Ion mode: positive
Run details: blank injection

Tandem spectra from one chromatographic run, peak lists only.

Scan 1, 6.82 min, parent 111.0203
79.018:320 / 88.004:999 / 88.023:197 / 97.010:508 / 106.015:27

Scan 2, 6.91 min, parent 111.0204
79.018:286 / 88.004:999 / 88.023:165 / 97.010:523 / 106.015:23

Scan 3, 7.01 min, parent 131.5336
78.999:25 / 79.018:52 / 86.097:34 / 88.004:999 / 88.023:216 / 97.010:532 / 99.003:45 / 106.015:23 / 111.020:26 / 115.964:292 / 116.972:55 / 122.019:96 / 125.961:33

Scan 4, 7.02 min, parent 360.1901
96.995:20 / 105.034:166 / 113.060:42 / 135.117:46 / 150.128:61 / 163.076:417 / 164.038:73 / 165.021:117 / 177.139:53 / 187.043:127 / 223.145:179 / 256.100:185 / 274.110:66 / 283.110:233 / 301.121:999 / 325.158:627

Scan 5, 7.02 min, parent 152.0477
78.999:71 / 79.018:47 / 88.004:941 / 88.023:173 / 97.010:535 / 100.015:66 / 111.020:112 / 115.964:278 / 116.972:37 / 133.975:168 / 138.980:109 / 152.047:999

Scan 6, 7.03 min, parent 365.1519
97.065:14 / 115.076:12 / 161.013:54 / 171.014:17 / 174.973:286 / 187.004:12 / 199.009:45 / 223.045:71 / 224.988:35 / 227.022:16 / 229.002:18 / 229.051:504 / 230.981:13 / 247.012:12 / 248.992:13 / 253.020:14 / 276.987:78 / 277.054:16 / 288.071:14 / 294.998:370 / 299.025:62 / 313.008:100 / 319.034:122 / 323.062:68 / 337.045:162 / 347.097:10 / 347.182:27 / 365.150:999

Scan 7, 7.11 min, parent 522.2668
86.097:40 / 109.040:58 / 125.071:52 / 137.071:999 / 171.014:59 / 193.134:32 / 221.165:91 / 249.160:172 / 267.170:20 / 443.205:99 / 461.214:277 / 522.266:439

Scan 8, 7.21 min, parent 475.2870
84.081:41 / 86.097:11 / 96.995:7 / 112.076:8 / 180.102:140 / 208.133:9 / 225.160:16 / 244.854:8 / 264.171:13 / 264.196:272 / 267.169:11 / 309.254:159 / 337.248:82 / 430.226:155 / 475.283:999

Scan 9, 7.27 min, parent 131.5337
78.999:27 / 79.018:70 / 86.097:32 / 88.004:999 / 88.023:200 / 97.010:575 / 99.003:25 / 111.021:31 / 115.964:288 / 116.972:65 / 122.019:51 / 125.962:21

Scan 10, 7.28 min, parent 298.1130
165.022:40 / 171.014:87 / 195.050:57 / 221.030:999 / 245.066:830 / 263.076:679

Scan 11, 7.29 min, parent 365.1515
96.995:31 / 97.065:34 / 161.013:56 / 174.973:343 / 179.023:27 / 199.009:79 / 223.046:117 / 224.988:52 / 227.022:31 / 229.002:46 / 229.051:584 / 230.981:16 / 245.126:26 / 248.990:25 / 249.025:28 / 253.019:28 / 276.988:88 / 277.057:13 / 288.072:35 / 294.997:472 / 299.025:72 / 313.008:103 / 318.015:15 / 319.035:142 / 323.064:88 / 337.045:191 / 347.183:17 / 365.154:999

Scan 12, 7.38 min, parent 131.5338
78.999:25 / 79.018:56 / 86.097:29 / 88.004:999 / 88.023:189 / 97.010:544 / 99.003:25 / 100.014:21 / 106.015:28 / 111.020:30 / 115.964:294 / 116.972:59 / 122.019:74 / 125.961:23

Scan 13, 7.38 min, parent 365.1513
89.060:22 / 96.995:43 / 97.065:22 / 143.003:24 / 161.012:55 / 174.973:348 / 199.009:70 / 223.046:106 / 224.989:45 / 227.023:27 / 229.002:48 / 229.051:533 / 230.982:20 / 247.013:14 / 248.993:33 / 249.026:23 / 253.021:31 / 276.987:97 / 288.074:37 / 294.998:418 / 299.025:56 / 313.008:108 / 319.034:135 / 323.062:64 / 323.103:15 / 337.045:180 / 347.186:22 / 365.153:999

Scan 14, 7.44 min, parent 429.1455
86.096:11 / 112.075:9 / 117.158:8 / 147.089:36 / 148.074:35 / 151.064:7 / 182.089:10 / 193.095:131 / 235.106:43 / 329.978:10 / 376.096:10 / 387.138:360 / 394.103:12 / 411.135:10 / 429.148:999

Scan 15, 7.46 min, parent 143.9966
79.018:651 / 80.016:76 / 84.960:999 / 85.028:22 / 85.065:20 / 88.023:320 / 89.021:41 / 91.028:54 / 98.060:31 / 98.096:30 / 100.033:24 / 102.970:236 / 116.972:84 / 120.965:25 / 120.981:101 / 143.997:22

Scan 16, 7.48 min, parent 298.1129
165.022:36 / 171.014:97 / 195.050:77 / 221.030:999 / 245.066:837 / 263.077:696

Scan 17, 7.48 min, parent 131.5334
78.999:29 / 79.018:57 / 86.097:31 / 88.004:999 / 88.023:181 / 97.010:521 / 99.003:29 / 106.015:27 / 111.020:22 / 115.964:290 / 116.972:67 / 122.019:66

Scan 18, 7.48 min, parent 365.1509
96.996:31 / 97.065:19 / 161.012:38 / 174.973:305 / 199.009:61 / 223.046:100 / 224.989:53 / 227.023:41 / 229.003:43 / 229.051:520 / 230.983:20 / 248.993:25 / 253.019:32 / 276.987:90 / 277.058:24 / 288.073:23 / 294.997:367 / 299.024:70 / 307.153:11 / 313.008:100 / 319.034:131 / 323.065:73 / 323.103:11 / 337.045:171 / 342.757:17 / 347.100:20 / 347.186:26 / 365.153:999

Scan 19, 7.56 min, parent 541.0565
92.050:72 / 108.045:182 / 116.028:36 / 156.012:999 / 271.032:720

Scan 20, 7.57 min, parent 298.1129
165.021:40 / 171.014:102 / 195.051:68 / 221.030:999 / 245.066:839 / 263.077:652

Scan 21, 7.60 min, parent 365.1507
96.995:26 / 143.002:24 / 161.012:52 / 187.004:14 / 227.023:44 / 229.003:39 / 229.051:535 / 230.982:27 / 248.991:28 / 276.987:90 / 288.072:34 / 294.997:390 / 312.111:16 / 313.008:100 / 319.034:106 / 323.044:15 / 323.104:16 / 337.045:161 / 347.183:30 / 365.152:999

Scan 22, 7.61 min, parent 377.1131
81.070:29 / 96.995:56 / 124.112:48 / 137.096:25 / 166.122:32 / 171.013:31 / 174.972:34 / 194.118:157 / 223.046:30 / 244.100:35 / 249.025:570 / 273.061:999 / 291.072:61 / 296.936:124 / 311.961:25 / 342.137:92

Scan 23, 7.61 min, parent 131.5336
78.999:29 / 79.018:64 / 86.097:36 / 88.004:999 / 88.023:191 / 97.010:565 / 99.004:23 / 100.014:22 / 106.015:31 / 111.020:25 / 115.964:289 / 116.972:69 / 122.019:49

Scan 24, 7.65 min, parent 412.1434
113.096:25 / 183.102:24 / 223.046:27 / 249.025:487 / 273.061:999 / 291.071:351 / 366.210:38

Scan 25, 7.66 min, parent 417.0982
86.096:46 / 96.995:8 / 111.879:8 / 112.076:10 / 169.153:8 / 174.973:16 / 287.806:8 / 313.053:30 / 327.746:12 / 331.065:11 / 352.030:7 / 356.274:14 / 372.239:59 / 385.758:9 / 394.768:105 / 399.219:10 / 417.099:999

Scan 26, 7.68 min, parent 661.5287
84.081:35 / 86.097:237 / 89.060:22 / 103.123:48 / 440.321:50 / 480.351:107 / 498.362:507 / 543.414:44 / 555.419:143 / 600.477:999 / 643.524:69 / 661.532:207

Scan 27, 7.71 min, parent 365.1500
83.086:17 / 96.995:40 / 109.065:14 / 143.002:19 / 161.012:39 / 227.022:50 / 229.003:57 / 229.050:539 / 230.981:15 / 245.127:17 / 247.013:18 / 248.991:27 / 276.986:70 / 288.072:34 / 294.997:345 / 312.109:21 / 313.008:90 / 319.034:124 / 323.044:18 / 323.104:16 / 334.265:20 / 337.045:151 / 347.184:22 / 365.152:999

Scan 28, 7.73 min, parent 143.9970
79.018:999 / 80.016:107 / 84.960:719 / 88.023:455 / 89.021:40 / 91.028:72 / 98.060:38 / 98.097:29 / 100.033:40 / 102.970:158 / 116.972:40 / 120.981:70

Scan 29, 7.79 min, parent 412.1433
113.060:72 / 183.101:22 / 223.045:23 / 249.025:506 / 273.061:999 / 291.071:341 / 366.212:32

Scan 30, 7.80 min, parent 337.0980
168.103:35 / 171.014:27 / 227.022:687 / 229.002:999 / 230.981:26 / 245.032:44 / 247.012:381 / 248.992:35 / 251.059:28 / 269.977:24 / 277.037:184 / 286.010:117 / 295.048:290 / 302.041:49 / 306.742:56 / 314.757:40 / 319.085:31 / 319.152:29

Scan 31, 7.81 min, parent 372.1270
95.085:18 / 96.995:19 / 99.044:15 / 171.014:47 / 195.050:47 / 227.022:707 / 229.002:542 / 245.034:39 / 247.012:189 / 251.059:84 / 273.185:17 / 276.232:53 / 277.038:118 / 291.194:47 / 295.048:397 / 309.206:19 / 319.084:206 / 337.098:18 / 354.213:17 / 372.127:999

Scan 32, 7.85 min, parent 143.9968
79.018:999 / 80.016:104 / 84.081:21 / 84.960:772 / 85.029:27 / 88.023:443 / 89.021:29 / 91.028:92 / 97.029:22 / 98.060:47 / 98.096:22 / 100.033:46 / 102.970:161 / 116.972:56 / 120.965:21 / 120.981:86

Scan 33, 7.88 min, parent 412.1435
174.973:27 / 183.101:37 / 249.025:470 / 273.061:999 / 291.071:361 / 366.212:30 / 394.212:24

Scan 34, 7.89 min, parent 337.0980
168.102:35 / 227.023:630 / 229.002:999 / 230.981:26 / 245.033:43 / 247.012:326 / 248.991:35 / 251.059:31 / 277.038:161 / 286.010:58 / 295.048:278 / 302.042:20 / 314.756:22 / 319.084:23

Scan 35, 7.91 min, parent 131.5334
78.999:34 / 79.018:46 / 86.097:25 / 88.004:999 / 88.023:154 / 97.010:511 / 100.014:23 / 106.015:28 / 111.020:30 / 115.964:301 / 116.972:62 / 122.019:34

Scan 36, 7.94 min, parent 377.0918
81.070:20 / 109.101:24 / 174.973:36 / 183.102:31 / 223.046:26 / 249.025:503 / 273.061:957 / 291.072:60 / 295.939:28 / 296.936:149 / 297.974:42 / 311.959:40 / 315.984:20 / 320.989:24 / 339.001:33 / 377.088:999

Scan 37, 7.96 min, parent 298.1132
165.022:37 / 171.014:103 / 195.050:70 / 221.030:999 / 245.066:824 / 263.076:654

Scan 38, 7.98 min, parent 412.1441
165.021:21 / 183.102:33 / 223.046:24 / 249.025:503 / 273.061:999 / 291.071:360 / 366.209:35 / 394.209:23

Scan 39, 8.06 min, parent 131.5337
78.999:24 / 79.018:48 / 86.097:25 / 88.004:999 / 88.023:159 / 97.010:515 / 106.015:21 / 111.020:33 / 115.964:282 / 116.972:61 / 122.019:36

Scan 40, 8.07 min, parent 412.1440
183.102:27 / 249.025:490 / 273.061:999 / 291.071:356 / 360.986:38 / 366.213:28 / 394.207:21

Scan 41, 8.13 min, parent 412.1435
117.091:68 / 175.133:23 / 183.102:28 / 223.046:22 / 249.025:507 / 273.061:999 / 291.072:331 / 366.212:22 / 367.270:26

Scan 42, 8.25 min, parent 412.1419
174.973:27 / 183.102:45 / 223.046:25 / 249.025:473 / 273.061:999 / 291.071:364 / 321.189:25 / 366.210:32 / 377.146:24 / 389.268:40 / 389.769:24 / 394.206:21

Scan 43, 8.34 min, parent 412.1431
174.973:27 / 183.102:22 / 223.046:23 / 249.025:497 / 273.061:999 / 291.071:350 / 389.270:21

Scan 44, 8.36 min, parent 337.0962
227.023:632 / 229.002:999 / 230.981:30 / 245.033:44 / 247.012:330 / 248.992:29 / 251.059:29 / 277.038:171 / 295.048:322

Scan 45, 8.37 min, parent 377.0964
174.973:30 / 223.045:25 / 249.025:532 / 273.061:999 / 291.072:79 / 297.972:30 / 339.000:27

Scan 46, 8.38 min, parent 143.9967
79.018:999 / 80.016:121 / 84.960:664 / 88.023:505 / 89.021:49 / 91.028:70 / 97.028:24 / 98.060:44 / 98.096:20 / 100.033:24 / 102.970:162 / 116.972:71 / 120.965:30 / 120.981:74

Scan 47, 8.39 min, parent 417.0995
86.096:31 / 95.086:7 / 112.075:8 / 126.091:17 / 146.089:18 / 155.094:29 / 158.977:6 / 171.014:25 / 174.973:86 / 227.020:7 / 252.122:27 / 291.170:31 / 297.179:5 / 313.052:23 / 331.062:10 / 342.211:11 / 363.236:7 / 372.239:42 / 385.762:18 / 394.768:184 / 399.089:10 / 417.100:999

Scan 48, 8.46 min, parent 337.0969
227.023:702 / 229.002:999 / 230.982:29 / 245.033:46 / 247.012:319 / 248.992:39 / 251.059:37 / 277.038:159 / 295.048:318 / 319.084:26

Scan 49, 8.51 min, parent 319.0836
81.070:20 / 171.013:21 / 277.038:825 / 295.048:999 / 301.182:38 / 319.085:41

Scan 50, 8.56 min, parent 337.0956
227.023:635 / 229.002:999 / 230.982:25 / 245.033:42 / 247.012:335 / 248.991:29 / 251.059:24 / 277.038:148 / 295.048:291 / 319.084:24

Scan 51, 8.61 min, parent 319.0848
140.017:36 / 277.037:800 / 295.048:999 / 319.085:45
